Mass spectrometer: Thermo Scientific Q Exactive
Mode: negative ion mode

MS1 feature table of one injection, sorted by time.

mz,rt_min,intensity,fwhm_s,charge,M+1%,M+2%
142.973,4.29,7.3e5,18,-,-,-
193.979,4.29,6.0e5,17,-,-,-
144.970,4.29,2.5e5,15,-,-,-
87.972,4.30,3.8e5,12,-,-,-
255.052,4.30,1.8e5,5,1,14,-
301.982,4.30,1.7e5,7,-,-,-
123.949,4.30,1.4e5,16,-,-,-
303.979,4.30,1.2e5,6,-,-,-
115.076,4.30,4.9e5,5,1,8,-
89.969,4.30,2.7e5,13,-,-,-
250.976,4.30,1.1e5,9,-,-,-
512.267,4.31,5.3e5,17,-,-,-
215.014,4.31,1.5e5,11,-,-,-
261.033,4.31,1.3e5,4,-,-,-
586.123,4.32,1.9e5,5,1,44,45
535.117,4.32,1.2e5,5,1,33,-
534.123,4.32,1.3e5,5,-,-,-
584.126,4.33,1.4e5,5,1,57,-
71.013,4.34,6.9e5,8,1,5,-
478.120,4.34,4.9e5,27,1,30,63
976.270,4.34,3.4e5,23,-,-,-
74.940,4.34,2.3e5,16,-,-,-
816.530,4.34,1.7e5,5,1,43,-
513.270,4.34,1.6e5,17,-,-,-
426.184,4.34,1.5e5,5,-,-,-
333.110,4.34,1.3e5,7,-,-,-
923.267,4.34,1.3e5,16,-,-,-
144.045,4.35,4.5e5,2,-,-,-
183.066,4.35,3.3e5,15,-,-,-
345.087,4.35,1.5e5,7,-,-,-
241.012,4.35,1.2e5,14,-,-,-
251.037,4.36,1.7e5,5,-,-,-
99.009,4.36,1.1e5,25,-,-,-
406.436,4.36,7.2e5,3,1,27,-
147.066,4.36,1.9e5,15,-,-,-
885.293,4.37,5.6e5,18,1,83,85
445.143,4.37,3.8e5,13,-,-,-
80.916,4.37,6.2e5,2,-,-,-
365.245,4.37,2.3e5,6,-,-,-
886.794,4.37,1.4e5,6,-,-,-
190.970,4.37,1.1e5,6,-,-,-
166.017,4.37,1.1e5,15,-,-,-
192.066,4.38,1.8e5,11,-,-,-
277.122,4.38,1.3e5,6,-,-,-
313.099,4.38,4.4e5,6,-,-,-
126.905,4.39,4.5e5,2,-,-,-
96.969,4.39,3.7e5,11,-,-,-
241.030,4.39,2.3e5,8,-,-,-
367.244,4.39,1.2e5,6,-,-,-
887.794,4.39,1.1e5,3,-,-,-
150.056,4.39,2.7e5,4,-,-,-
204.043,4.39,1.8e5,11,-,-,-
315.096,4.39,1.6e5,6,-,-,-
393.277,4.39,1.3e5,5,-,-,-
197.957,4.39,1.1e5,8,-,-,-
254.938,4.39,1.1e5,7,-,-,-
275.981,4.39,1.0e5,10,-,-,-
402.137,4.40,6.4e5,14,1,28,32
243.046,4.40,1.9e5,8,-,-,-
85.999,4.40,6.5e5,3,-,-,-
144.045,4.40,6.4e5,6,-,-,-
367.164,4.40,3.7e5,15,-,-,-
198.954,4.40,3.6e5,10,-,-,-
147.032,4.40,1.5e5,9,-,-,-
208.934,4.40,1.4e5,7,-,-,-
682.707,4.40,1.1e5,6,-,-,-
904.281,4.40,1.1e5,6,1,79,-
728.196,4.41,1.1e5,2,-,-,-
187.051,4.41,1.1e5,10,-,-,-
146.024,4.41,5.3e5,7,-,-,-
173.004,4.41,4.7e5,13,-,-,-
94.980,4.41,2.6e5,30,-,-,-
121.040,4.41,2.3e5,10,-,-,-
252.941,4.41,2.1e5,9,-,-,-
330.918,4.41,2.0e5,10,1,33,38
278.974,4.41,1.8e5,8,-,-,-
409.176,4.42,6.6e5,12,1,10,-
80.916,4.42,4.8e5,5,-,-,-
312.908,4.42,2.8e5,10,1,27,50
218.103,4.42,2.1e5,22,-,-,-
904.782,4.42,1.2e5,12,-,-,-
276.977,4.43,3.9e5,8,1,22,-
73.029,4.44,5.0e5,6,-,-,-
126.905,4.44,4.2e5,41,-,-,-
974.273,4.44,2.5e5,22,-,-,-
98.967,4.44,1.8e5,28,-,-,-
118.030,4.44,1.5e5,13,1,14,-
264.008,4.44,1.2e5,13,-,-,-
89.024,4.45,4.9e5,3,-,-,-
119.017,4.45,4.4e5,9,-,-,-
179.038,4.46,3.2e5,69,-,-,-
117.019,4.47,3.0e5,1,1,6,-
73.029,4.48,4.8e5,2,-,-,-
219.175,4.48,1.2e5,156,-,-,-
406.436,4.49,5.8e5,7,-,-,-
406.420,4.49,5.0e5,2,-,-,-
975.276,4.49,1.5e5,23,-,-,-
71.013,4.49,5.7e5,26,-,-,-
103.040,4.49,1.1e5,24,-,-,-
979.271,4.49,1.0e5,19,-,-,-
89.024,4.50,4.8e5,43,1,3,-
78.918,4.50,2.6e5,3,-,-,-
978.268,4.51,1.9e5,23,-,-,-
405.898,4.52,5.6e5,2,1,29,-
121.040,4.52,2.0e5,3,-,-,-
138.019,4.53,3.1e5,12,-,-,-
73.029,4.54,4.7e5,82,-,-,-
119.017,4.54,4.1e5,2,-,-,-
78.918,4.54,1.8e5,8,-,-,-
405.905,4.54,7.7e5,9,1,30,-
401.153,4.54,3.9e5,19,1,26,-
117.019,4.55,2.9e5,5,-,-,-
977.273,4.55,2.0e5,23,-,-,-
85.999,4.55,6.6e5,46,-,-,-
143.107,4.55,2.5e5,78,-,-,-
118.030,4.56,1.1e5,37,-,-,-
138.019,4.56,2.8e5,2,1,9,-
141.017,4.57,4.2e5,3,-,-,-
588.120,4.57,1.2e5,20,-,-,-
531.123,4.58,4.4e5,28,-,-,-
87.972,4.58,3.4e5,6,-,-,-
403.152,4.59,1.2e5,15,-,-,-
584.126,4.59,1.7e5,24,1,49,-
119.017,4.60,4.0e5,51,-,-,-
106.041,4.62,1.7e5,3,-,-,-
407.427,4.62,1.3e5,5,-,-,-
405.914,4.63,2.6e5,1,-,-,-
141.017,4.64,3.8e5,48,-,-,-
138.019,4.64,2.7e5,87,-,-,-
535.117,4.64,1.4e5,24,1,31,-
532.127,4.64,1.3e5,25,-,-,-
117.019,4.65,2.6e5,19,-,-,-
533.119,4.66,4.3e5,26,-,-,-
586.123,4.68,2.4e5,22,-,-,-
405.898,4.69,1.9e5,6,-,-,-
105.989,4.72,1.0e5,122,-,-,-
332.059,4.77,2.1e5,45,-,-,-
135.045,4.80,2.0e5,84,-,-,-
406.423,4.82,1.5e5,10,-,-,-
222.010,5.03,1.9e5,146,-,-,-
224.007,5.11,2.2e5,148,-,-,-
226.004,5.12,1.1e5,146,-,-,-
118.001,5.18,1.9e5,148,-,-,-
116.004,5.24,3.0e5,149,-,-,-
169.007,5.37,1.7e5,154,-,-,-
148.040,5.51,2.6e5,94,-,-,-
119.976,5.66,1.4e5,134,-,-,-
153.981,6.29,1.1e5,61,-,-,-
138.056,6.55,3.0e5,86,-,-,-
122.061,6.57,2.0e5,82,-,-,-
151.059,6.61,1.5e5,79,-,-,-
169.070,6.62,4.8e5,92,-,-,-
205.046,6.63,1.3e5,77,-,-,-
206.040,6.73,4.8e5,87,-,-,-
166.051,6.79,4.9e5,91,-,-,-
481.322,6.92,1.1e5,38,-,-,-
839.336,6.95,1.4e5,6,-,-,-
236.105,7.00,2.8e5,14,-,-,-
221.154,7.01,1.9e5,13,-,-,-
294.179,7.03,5.6e5,13,1,11,-
83.025,7.16,2.6e5,8,-,-,-
241.030,7.16,1.9e5,8,-,-,-
265.075,7.17,1.3e5,8,-,-,-
288.619,7.17,8.2e5,4,2,32,-
221.034,7.17,6.9e5,56,-,-,-
286.604,7.17,3.0e5,4,2,31,-
348.177,7.17,3.0e5,4,2,58,-
329.170,7.17,2.0e5,4,-,-,-
335.152,7.17,1.4e5,4,-,-,-
243.046,7.17,1.4e5,7,-,-,-
461.249,7.17,1.3e5,4,-,-,-
189.004,7.18,2.4e5,4,-,-,-
218.034,7.18,2.3e5,48,-,-,-
515.326,7.18,1.6e5,13,-,-,-
226.012,7.18,1.4e5,4,-,-,-
328.161,7.19,4.5e5,3,2,38,-
341.169,7.19,4.1e5,3,2,30,-
406.167,7.19,3.3e5,5,-,-,-
117.019,7.19,3.2e5,4,-,-,-
122.976,7.19,3.2e5,7,-,-,-
142.998,7.19,3.0e5,8,-,-,-
208.985,7.19,2.5e5,28,-,-,-
626.346,7.19,2.4e5,3,1,47,-
161.009,7.19,1.7e5,4,-,-,-
490.264,7.19,1.5e5,3,-,-,-
448.216,7.19,1.2e5,3,-,-,-
476.278,7.19,7.1e5,4,1,29,-
582.377,7.19,5.4e5,3,1,28,-
296.617,7.19,5.4e5,6,-,-,-
478.294,7.19,4.1e5,3,-,-,-
336.159,7.19,3.5e5,4,2,46,-
604.317,7.19,3.5e5,4,1,57,44
544.316,7.19,3.3e5,4,1,30,28
488.247,7.19,2.7e5,3,1,35,-
467.155,7.19,2.1e5,3,-,-,-
314.081,7.19,1.9e5,4,2,45,-
462.232,7.19,1.7e5,3,-,-,-
460.216,7.19,1.7e5,3,-,-,-
580.360,7.19,1.6e5,3,-,-,-
620.335,7.19,1.2e5,3,-,-,-
356.175,7.19,1.2e5,4,-,-,-
478.226,7.19,1.1e5,3,-,-,-
697.357,7.19,1.1e5,3,-,-,-
327.181,7.19,1.0e5,4,-,-,-
544.267,7.20,4.8e5,4,1,34,-
528.308,7.20,3.6e5,4,1,31,-
524.298,7.20,3.4e5,4,1,35,88
643.288,7.20,2.8e5,4,1,32,-
576.286,7.20,2.4e5,4,1,36,-
508.340,7.20,1.9e5,4,-,-,-
498.262,7.20,1.8e5,4,-,-,-
528.285,7.20,1.7e5,4,-,-,-
327.154,7.20,1.6e5,3,-,-,-
409.235,7.20,1.4e5,5,-,-,-
446.200,7.20,1.4e5,4,-,-,-
513.907,7.20,1.2e5,4,-,-,-
464.247,7.20,1.1e5,3,-,-,-
198.034,7.20,1.1e5,4,-,-,-
599.319,7.20,7.9e5,4,1,31,-
568.267,7.20,7.0e5,4,1,31,-
410.200,7.20,4.0e5,4,1,23,-
433.235,7.20,2.4e5,5,1,27,-
504.308,7.20,2.4e5,4,-,-,-
457.236,7.20,1.8e5,4,-,-,-
343.149,7.20,1.7e5,4,2,50,-
645.303,7.20,1.4e5,4,-,-,-
99.009,7.20,1.2e5,9,-,-,-
412.216,7.20,1.1e5,4,-,-,-
177.040,7.20,1.1e5,4,-,-,-
192.066,7.21,5.1e5,8,1,15,-
226.996,7.21,3.6e5,12,-,-,-
297.118,7.21,1.7e5,5,-,-,-
481.235,7.21,1.4e5,3,-,-,-
228.993,7.21,1.3e5,12,-,-,-
271.041,7.21,1.1e5,4,-,-,-
496.268,7.21,1.3e5,4,-,-,-
407.170,7.21,1.1e5,4,-,-,-
206.082,7.22,1.1e5,5,-,-,-
260.104,7.22,1.7e5,6,-,-,-
595.288,7.23,2.1e5,6,-,-,-
208.934,7.23,1.5e5,10,-,-,-
160.842,7.24,3.0e5,4,-,-,-
621.998,7.24,1.6e5,36,-,-,-
201.055,7.24,1.2e5,13,-,-,-
624.994,7.25,1.3e5,25,-,-,-
224.165,7.26,1.1e5,13,-,-,-
597.493,7.26,1.6e5,48,-,-,-
96.969,7.26,1.1e5,16,-,-,-
622.997,7.28,1.4e5,30,-,-,-
623.995,7.29,2.2e5,18,-,-,-
245.093,7.32,1.2e5,12,-,-,-
142.918,7.32,1.2e5,13,-,-,-
70.926,7.32,1.2e5,14,-,-,-
258.921,7.36,1.2e5,27,-,-,-
596.495,7.37,1.9e5,38,-,-,-
661.275,7.37,1.8e5,7,-,-,-
231.077,7.38,1.8e5,8,-,-,-
927.008,7.38,1.1e5,11,-,-,-
530.278,7.38,2.2e5,7,-,-,-
499.323,7.38,1.3e5,11,-,-,-
624.660,7.39,1.1e5,15,-,-,-
519.320,7.40,1.6e5,7,-,-,-
100.004,7.40,1.5e5,18,-,-,-
140.922,7.40,1.3e5,19,-,-,-
623.330,7.40,1.2e5,5,-,-,-
70.926,7.40,1.2e5,9,-,-,-
142.918,7.40,1.2e5,9,-,-,-
834.010,7.42,1.0e5,8,-,-,-
249.977,7.43,1.1e5,47,-,-,-
544.490,7.44,1.8e5,47,-,-,-
781.673,7.45,1.3e5,4,-,-,-
835.009,7.46,1.2e5,28,-,-,-
694.334,7.46,1.1e5,7,-,-,-
178.051,7.47,1.5e5,9,-,-,-
657.333,7.50,1.5e5,6,-,-,-
280.042,7.51,2.3e5,25,-,-,-
944.010,7.51,1.8e5,16,-,-,-
946.007,7.52,1.3e5,3,-,-,-
70.927,7.52,1.2e5,5,-,-,-
140.923,7.52,1.2e5,3,-,-,-
142.919,7.52,1.1e5,3,-,-,-
837.006,7.53,2.7e5,44,-,-,-
728.669,7.53,1.4e5,15,-,-,-
158.082,7.53,1.1e5,44,-,-,-
498.262,7.54,3.4e5,7,1,30,31
501.652,7.54,2.8e5,9,-,-,-
661.327,7.54,1.3e5,14,-,-,-
462.286,7.55,1.0e5,7,-,-,-
172.098,7.56,1.4e5,11,-,-,-
571.990,7.57,1.3e5,46,-,-,-
142.918,7.57,1.2e5,4,-,-,-
691.338,7.57,1.1e5,6,-,-,-
162.839,7.58,2.8e5,20,-,-,-
698.660,7.58,1.4e5,14,-,-,-
784.336,7.59,2.6e5,34,-,-,-
479.325,7.59,2.2e5,3,-,-,-
143.027,7.59,1.4e5,18,-,-,-
625.992,7.59,1.3e5,22,-,-,-
643.660,7.59,1.2e5,17,-,-,-
72.963,7.59,1.1e5,22,-,-,-
513.995,7.59,3.7e5,47,-,-,-
480.656,7.59,3.1e5,40,-,-,-
542.493,7.59,1.9e5,48,-,-,-
443.324,7.59,1.8e5,20,-,-,-
278.476,7.59,1.4e5,30,-,-,-
764.006,7.59,1.1e5,5,-,-,-
464.301,7.60,5.5e5,6,1,30,-
500.278,7.60,3.6e5,6,1,38,36
697.329,7.60,3.2e5,23,-,-,-
598.492,7.60,1.5e5,25,-,-,-
528.263,7.60,1.1e5,9,-,-,-
785.002,7.60,3.0e5,41,-,-,-
693.667,7.60,1.2e5,9,-,-,-
140.923,7.61,1.3e5,4,-,-,-
70.927,7.61,1.2e5,2,-,-,-
675.667,7.62,1.4e5,3,-,-,-
731.332,7.62,2.0e5,6,-,-,-
605.661,7.62,1.7e5,14,-,-,-
678.995,7.62,1.3e5,38,-,-,-
594.498,7.62,1.1e5,13,-,-,-
70.926,7.63,1.4e5,5,-,-,-
326.110,7.64,2.6e5,25,-,-,-
499.655,7.65,7.7e5,45,-,-,-
352.989,7.65,3.8e5,48,-,-,-
543.492,7.65,2.0e5,47,-,-,-
785.667,7.65,1.8e5,30,-,-,-
838.670,7.66,3.2e5,28,-,-,-
872.674,7.66,1.7e5,3,-,-,-
639.666,7.66,1.5e5,4,-,-,-
545.489,7.66,1.2e5,40,-,-,-
695.332,7.66,7.3e5,46,-,-,-
553.990,7.66,3.1e5,28,-,-,-
405.992,7.66,2.1e5,48,-,-,-
657.999,7.66,1.7e5,18,-,-,-
874.005,7.66,1.6e5,3,-,-,-
587.327,7.66,1.6e5,9,-,-,-
541.494,7.66,1.5e5,30,-,-,-
803.335,7.66,1.5e5,31,-,-,-
137.986,7.66,1.3e5,23,-,-,-
587.994,7.67,1.8e5,11,-,-,-
642.994,7.67,1.7e5,3,-,-,-
555.321,7.67,1.5e5,7,-,-,-
483.319,7.67,1.3e5,23,-,-,-
534.990,7.67,1.1e5,3,-,-,-
243.062,7.67,3.5e5,24,-,-,-
732.663,7.67,1.1e5,2,-,-,-
696.663,7.68,4.6e5,45,-,-,-
408.654,7.68,2.1e5,33,-,-,-
729.336,7.68,1.5e5,19,-,-,-
70.965,7.68,1.3e5,18,-,-,-
141.029,7.68,1.3e5,18,-,-,-
87.999,7.68,1.1e5,18,-,-,-
300.984,7.68,2.7e5,47,-,-,-
786.333,7.68,1.5e5,3,-,-,-
492.486,7.69,2.9e5,48,-,-,-
835.507,7.69,1.1e5,12,-,-,-
258.055,7.69,2.8e5,11,-,-,-
71.013,7.69,2.0e5,15,-,-,-
281.036,7.70,6.9e5,25,-,-,-
493.484,7.70,1.6e5,42,-,-,-
604.330,7.70,1.1e5,30,-,-,-
142.919,7.70,1.1e5,2,-,-,-
246.991,7.70,1.1e5,11,-,-,-
141.029,7.71,1.4e5,5,-,-,-
622.664,7.71,1.1e5,17,-,-,-
438.484,7.72,3.6e5,48,-,-,-
481.322,7.72,3.1e5,29,-,-,-
435.489,7.73,6.2e5,46,-,-,-
783.004,7.73,3.0e5,23,-,-,-
550.661,7.73,2.7e5,25,-,-,-
641.663,7.73,2.2e5,28,-,-,-
70.926,7.73,1.5e5,9,-,-,-
142.917,7.73,1.4e5,8,-,-,-
478.659,7.73,1.2e5,18,-,-,-
876.003,7.73,1.1e5,16,-,-,-
390.986,7.73,1.1e5,24,-,-,-
642.329,7.73,2.2e5,7,-,-,-
640.332,7.73,1.8e5,30,-,-,-
659.996,7.74,2.1e5,22,-,-,-
678.329,7.74,1.5e5,16,-,-,-
491.487,7.74,5.0e5,48,-,-,-
640.997,7.74,2.6e5,23,-,-,-
409.320,7.74,2.4e5,16,-,-,-
146.028,7.74,2.2e5,11,-,-,-
835.341,7.74,2.0e5,20,-,-,-
660.662,7.74,2.0e5,6,-,-,-
872.008,7.74,1.6e5,18,-,-,-
533.658,7.74,1.2e5,15,-,-,-
781.007,7.74,1.1e5,8,-,-,-
353.987,7.75,7.0e5,47,-,-,-
696.330,7.75,1.2e5,27,-,-,-
224.067,7.75,1.1e5,11,-,-,-
518.987,7.75,2.0e5,45,-,-,-
800.672,7.76,1.7e5,16,-,-,-
140.923,7.76,1.3e5,6,-,-,-
429.650,7.77,2.3e5,29,-,-,-
464.320,7.77,2.2e5,16,-,-,-
333.477,7.77,2.0e5,42,-,-,-
764.671,7.77,1.3e5,15,-,-,-
70.965,7.77,1.2e5,4,-,-,-
